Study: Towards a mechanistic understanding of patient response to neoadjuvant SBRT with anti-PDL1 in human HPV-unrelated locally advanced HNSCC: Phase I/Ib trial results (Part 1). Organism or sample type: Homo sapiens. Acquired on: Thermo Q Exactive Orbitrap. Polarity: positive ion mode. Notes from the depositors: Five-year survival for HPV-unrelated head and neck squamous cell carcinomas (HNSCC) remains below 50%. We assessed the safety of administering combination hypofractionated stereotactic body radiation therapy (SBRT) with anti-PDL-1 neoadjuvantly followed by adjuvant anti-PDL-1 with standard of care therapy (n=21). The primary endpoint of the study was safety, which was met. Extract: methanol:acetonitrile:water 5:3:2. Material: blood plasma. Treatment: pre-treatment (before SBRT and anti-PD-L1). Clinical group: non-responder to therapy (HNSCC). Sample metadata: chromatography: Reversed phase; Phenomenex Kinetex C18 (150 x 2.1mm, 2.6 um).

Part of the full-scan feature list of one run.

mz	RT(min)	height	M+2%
300.201	1.73	3.8e5	-
196.060	1.74	1.4e6	-
328.160	1.74	9.0e5	-
344.227	1.74	7.9e5	-
121.029	1.74	6.3e5	-
318.191	1.74	5.7e5	-
356.191	1.74	5.2e5	-
316.083	1.74	3.2e5	-
247.144	1.75	2.1e6	-
246.170	1.75	1.3e6	-
388.254	1.75	6.4e5	-
113.060	1.75	6.2e5	-
160.060	1.75	4.5e5	-
192.105	1.75	3.8e5	-
185.052	1.75	3.6e5	-
295.102	1.75	3.4e5	-
154.990	1.75	3.3e5	-
227.175	1.75	1.4e7	-
441.182	1.75	1.0e6	35
372.186	1.75	1.0e6	-
249.157	1.75	5.8e5	-
432.280	1.75	3.6e5	-
416.212	1.76	3.9e5	-
114.092	1.77	3.7e6	-
195.087	1.77	1.0e7	-
265.118	1.77	4.5e6	-
130.050	1.77	1.4e6	13
601.219	1.77	6.2e5	38
425.187	1.78	1.1e6	36
180.065	1.79	7.5e5	-
105.034	1.79	4.3e5	-
118.065	1.79	3.6e5	-
453.343	1.80	8.0e5	-
138.055	1.80	7.3e5	-
286.201	1.82	1.3e6	-
213.142	1.82	3.9e5	-
218.211	1.82	3.6e5	-
139.018	1.83	3.5e5	-
121.029	1.83	3.5e5	-
143.107	1.83	3.4e5	-
122.547	1.84	7.4e5	-
310.201	1.84	1.3e6	-
332.242	1.84	3.6e5	-
288.216	1.85	8.8e5	-
118.086	1.86	1.5e6	-
137.132	1.86	3.7e5	-
384.082	1.87	1.2e7	4
200.037	1.87	1.4e6	5
368.087	1.87	1.2e6	-
568.339	1.87	6.4e5	6
523.358	1.87	4.8e5	-
554.175	1.87	3.4e5	-
246.242	1.88	4.6e5	-
522.355	1.89	1.6e6	-
213.196	1.89	9.2e5	-
314.232	1.89	1.1e6	-
114.074	1.90	9.6e5	-
163.133	1.90	4.0e5	-
86.097	1.90	3.2e5	-
83.061	1.90	1.0e8	-
74.097	1.90	3.9e6	-
84.081	1.90	1.7e6	-
97.077	1.90	1.3e6	-
84.058	1.90	8.1e5	-
104.107	1.90	6.1e5	-
102.128	1.90	4.9e5	-
494.323	1.92	1.2e6	-
184.073	1.92	1.1e6	-
263.029	1.92	5.9e5	-
520.339	1.92	4.0e6	-
183.078	1.92	6.3e5	-
328.248	1.92	6.3e5	-
101.071	1.92	5.7e5	-
186.131	1.92	5.4e5	-
354.071	1.92	3.7e5	-
316.248	1.93	1.1e6	-
400.077	1.93	6.6e6	4
703.573	1.93	2.8e6	12
675.542	1.94	3.7e5	-
274.273	1.96	9.9e5	-
241.227	1.96	9.6e5	-
545.342	1.96	9.4e5	-
239.117	1.96	3.5e5	-
758.568	1.98	7.1e6	-
544.339	1.98	3.0e6	-
104.107	1.98	7.9e5	-
806.568	1.98	7.7e5	-
701.558	1.98	5.9e5	-
342.263	1.98	4.6e5	-
809.586	1.98	4.1e5	-
546.353	1.98	3.4e5	-
496.339	1.99	2.3e7	4
760.583	1.99	6.9e6	13
524.370	1.99	4.0e6	6
786.599	1.99	3.8e6	-
782.568	1.99	2.9e6	-
784.583	1.99	1.5e6	-
734.568	1.99	9.7e5	-
780.552	1.99	4.4e5	-
356.279	2.00	3.2e5	-
774.599	2.01	8.0e5	-
808.583	2.01	7.9e5	-
518.321	2.01	6.2e5	-
748.584	2.01	6.1e5	-
788.607	2.01	6.1e5	5
344.279	2.01	3.3e5	-
104.107	2.03	5.4e5	-
104.107	2.07	6.2e5	-
158.154	2.11	4.0e5	-
415.211	2.15	4.5e5	4
100.040	2.40	1.4e6	-
117.066	2.40	7.3e5	-
74.061	2.50	3.5e5	-
104.107	2.52	3.9e5	-
338.341	2.58	4.2e5	-
104.107	2.64	4.6e5	-
104.107	2.77	4.1e5	-
104.107	2.82	5.6e5	-
104.107	2.87	4.5e5	-
786.599	2.88	3.2e5	-
104.107	2.91	3.5e5	-
104.107	3.04	4.7e5	-
104.107	3.10	7.3e5	-
84.045	3.11	3.3e5	-
104.107	3.15	4.9e5	-
104.107	3.27	7.9e5	-
104.107	3.33	3.2e5	-
84.045	3.34	4.1e5	-
223.063	3.35	3.3e5	-
140.082	3.36	1.1e7	-
123.055	3.36	3.6e5	-
126.103	3.38	6.0e5	-
87.092	3.38	5.0e5	-
128.118	3.38	3.3e5	-
111.092	3.40	6.7e5	-
112.087	3.40	5.7e5	-
160.074	3.42	4.0e5	-
69.046	3.44	3.8e5	-
109.076	3.44	3.2e5	-
144.982	3.49	3.7e5	-
74.097	3.51	4.7e5	-
72.069	3.59	2.5e6	-
71.061	3.60	1.9e6	-
84.081	3.60	1.6e6	-
68.050	3.60	7.3e5	-
81.045	3.61	7.3e6	-
124.087	3.61	5.0e6	-
85.040	3.61	4.9e6	-
113.071	3.61	4.6e6	-
99.056	3.61	4.4e6	-
179.092	3.61	3.8e6	-
76.040	3.61	2.8e6	-
122.071	3.61	2.6e6	-
98.072	3.61	1.6e6	-
124.051	3.61	1.4e6	-
95.061	3.61	1.4e6	-
97.077	3.61	1.1e6	-
74.061	3.61	1.1e6	-
110.072	3.61	1.0e6	-
75.056	3.61	7.9e5	-
72.045	3.61	7.2e5	27
108.056	3.61	5.6e5	-
121.064	3.61	5.5e5	-
69.046	3.61	5.0e5	-
115.050	3.61	4.5e5	-
90.056	3.61	4.0e5	-
101.035	3.61	3.8e5	-
123.055	3.61	3.8e5	-
84.056	3.61	3.5e5	-
107.061	3.61	3.4e5	-
197.103	3.61	3.3e5	-
87.056	3.61	3.3e5	-
96.056	3.65	6.0e5	-
84.045	3.65	3.9e5	-
125.071	3.65	3.9e5	-
100.064	3.65	5.0e6	-
96.069	3.65	3.2e5	-
85.077	3.66	2.4e6	-
182.985	3.69	4.9e5	-
371.101	3.69	4.6e5	-
149.082	3.69	4.1e5	-
123.055	3.69	3.7e5	-
83.061	3.69	3.2e7	-
101.071	3.69	2.4e6	-
138.066	3.70	1.3e6	-
163.098	3.71	2.7e6	-
161.082	3.71	8.2e5	-
137.082	3.71	7.7e5	-
152.082	3.71	6.3e5	-
120.056	3.71	6.2e5	-
166.097	3.71	4.9e5	-
154.097	3.71	4.1e5	-
175.098	3.71	3.3e5	-
136.087	3.71	1.0e6	-
135.079	3.71	5.1e5	-
148.087	3.71	4.4e5	-
109.076	3.71	3.8e5	-
125.090	3.71	3.4e5	-
134.071	3.71	3.4e5	-
104.107	3.75	4.0e5	-
